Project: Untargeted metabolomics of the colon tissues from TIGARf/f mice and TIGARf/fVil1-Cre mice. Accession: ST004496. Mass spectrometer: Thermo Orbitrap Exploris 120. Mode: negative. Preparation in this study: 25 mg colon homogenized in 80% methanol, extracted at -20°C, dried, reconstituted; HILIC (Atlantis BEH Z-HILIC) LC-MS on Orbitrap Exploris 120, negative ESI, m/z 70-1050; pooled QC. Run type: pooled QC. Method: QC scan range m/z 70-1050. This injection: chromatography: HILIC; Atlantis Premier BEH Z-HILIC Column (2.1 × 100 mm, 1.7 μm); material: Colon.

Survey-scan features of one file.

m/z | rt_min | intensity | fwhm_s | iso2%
458.0740 | 4.09 | 1.2e5 | 2 | -
294.0682 | 4.09 | 9.1e4 | 2 | -
370.0160 | 4.09 | 7.8e4 | 3 | -
101.9808 | 4.09 | 5.0e4 | 2 | -
227.2016 | 4.09 | 4.5e4 | 3 | -
234.0471 | 4.09 | 4.1e4 | 2 | -
605.0705 | 4.09 | 3.5e4 | 2 | -
145.9990 | 4.09 | 3.4e4 | 2 | -
116.9723 | 4.10 | 1.5e5 | 1 | -
540.0772 | 4.10 | 8.7e4 | 2 | -
622.0798 | 4.10 | 5.1e4 | 1 | -
452.0191 | 4.10 | 4.4e4 | 4 | -
543.0534 | 4.10 | 4.2e4 | 2 | -
334.0496 | 4.10 | 3.3e4 | 2 | -
110.0248 | 4.10 | 2.5e4 | 8 | -
616.0260 | 4.10 | 2.4e4 | 4 | -
147.9629 | 4.11 | 3.4e4 | 8 | -
141.0241 | 4.11 | 3.0e4 | 3 | -
569.9803 | 4.12 | 4.7e4 | 7 | -
92.9280 | 4.12 | 4.5e4 | 8 | -
534.0224 | 4.12 | 3.4e4 | 6 | -
331.9588 | 4.12 | 2.3e4 | 7 | -
648.9258 | 4.13 | 5.0e4 | 7 | -
114.9340 | 4.13 | 4.1e4 | 8 | -
203.9999 | 4.13 | 3.8e4 | 5 | -
757.9480 | 4.13 | 3.7e4 | 7 | -
484.9783 | 4.13 | 2.8e4 | 6 | -
84.0284 | 4.13 | 2.7e4 | 9 | -
236.9922 | 4.13 | 2.6e4 | 8 | -
118.0507 | 4.14 | 7.5e4 | 2 | -
730.9295 | 4.14 | 4.8e4 | 7 | -
732.9805 | 4.14 | 4.5e4 | 8 | -
211.0012 | 4.14 | 4.0e4 | 3 | -
529.9616 | 4.14 | 2.9e4 | 8 | -
465.9855 | 4.14 | 2.8e4 | 6 | -
566.9231 | 4.14 | 2.8e4 | 6 | -
673.9744 | 4.14 | 2.7e4 | 3 | -
664.9003 | 4.14 | 2.5e4 | 4 | -
542.9620 | 4.14 | 2.5e4 | 7 | -
624.9652 | 4.14 | 2.3e4 | 7 | -
121.9441 | 4.14 | 1.0e5 | 9 | -
448.0363 | 4.14 | 3.7e4 | 8 | -
508.9641 | 4.14 | 3.6e4 | 7 | -
386.9423 | 4.14 | 3.6e4 | 7 | -
611.9643 | 4.14 | 3.0e4 | 6 | -
405.9740 | 4.14 | 2.6e4 | 6 | -
593.9420 | 4.15 | 4.2e4 | 7 | -
283.9532 | 4.15 | 4.0e4 | 7 | -
94.9251 | 4.15 | 3.6e4 | 8 | -
200.9725 | 4.15 | 2.5e4 | 6 | -
449.0344 | 4.15 | 2.4e4 | 7 | -
162.9399 | 4.16 | 8.0e4 | 8 | -
392.9753 | 4.16 | 5.3e4 | 8 | -
635.0016 | 4.16 | 5.0e4 | 7 | -
712.9624 | 4.16 | 3.3e4 | 7 | -
246.9813 | 4.16 | 3.1e4 | 7 | -
91.0299 | 4.16 | 2.6e4 | 4 | -
662.9444 | 4.16 | 2.6e4 | 6 | -
678.9191 | 4.16 | 2.3e4 | 6 | -
651.8999 | 4.16 | 2.3e4 | 5 | -
365.9555 | 4.17 | 5.2e4 | 7 | -
675.9451 | 4.17 | 5.2e4 | 7 | -
450.0089 | 4.17 | 4.4e4 | 7 | -
635.9266 | 4.17 | 3.1e4 | 7 | -
368.0056 | 4.17 | 2.7e4 | 7 | -
474.9778 | 4.17 | 2.6e4 | 6 | -
228.9690 | 4.17 | 2.5e4 | 8 | -
356.9784 | 4.17 | 2.2e4 | 7 | -
176.0095 | 4.17 | 2.2e4 | 4 | -
148.9701 | 4.18 | 6.5e4 | 10 | -
211.8826 | 4.18 | 5.3e4 | 8 | -
650.9774 | 4.18 | 4.2e4 | 8 | -
651.9828 | 4.18 | 3.5e4 | 7 | -
447.9586 | 4.18 | 2.9e4 | 7 | -
896.9858 | 4.18 | 2.8e4 | 4 | -
422.9900 | 4.18 | 2.8e4 | 7 | -
157.9707 | 4.18 | 2.8e4 | 9 | -
161.9136 | 4.18 | 2.5e4 | 6 | -
770.9486 | 4.18 | 2.3e4 | 7 | -
219.9775 | 4.18 | 2.9e4 | 8 | -
528.9846 | 4.18 | 2.7e4 | 6 | -
413.9614 | 4.18 | 2.7e4 | 8 | -
442.9919 | 4.18 | 2.3e4 | 7 | -
310.9721 | 4.18 | 2.3e4 | 7 | -
96.0091 | 4.19 | 4.2e4 | 9 | -
487.9774 | 4.19 | 2.9e4 | 7 | -
790.9384 | 4.19 | 2.6e4 | 5 | -
626.9324 | 4.19 | 2.5e4 | 7 | -
201.9501 | 4.19 | 2.5e4 | 7 | -
429.9924 | 4.19 | 2.4e4 | 4 | -
672.9712 | 4.20 | 1.1e5 | 8 | -
552.9984 | 4.20 | 5.1e4 | 5 | -
364.9782 | 4.20 | 3.9e4 | 8 | -
688.9447 | 4.20 | 3.3e4 | 6 | -
812.9324 | 4.20 | 3.3e4 | 7 | -
556.9810 | 4.20 | 3.2e4 | 8 | -
638.9830 | 4.20 | 2.9e4 | 4 | -
320.9712 | 4.20 | 2.8e4 | 6 | -
364.0597 | 4.20 | 2.8e4 | 3 | -
220.9958 | 4.20 | 2.4e4 | 8 | -
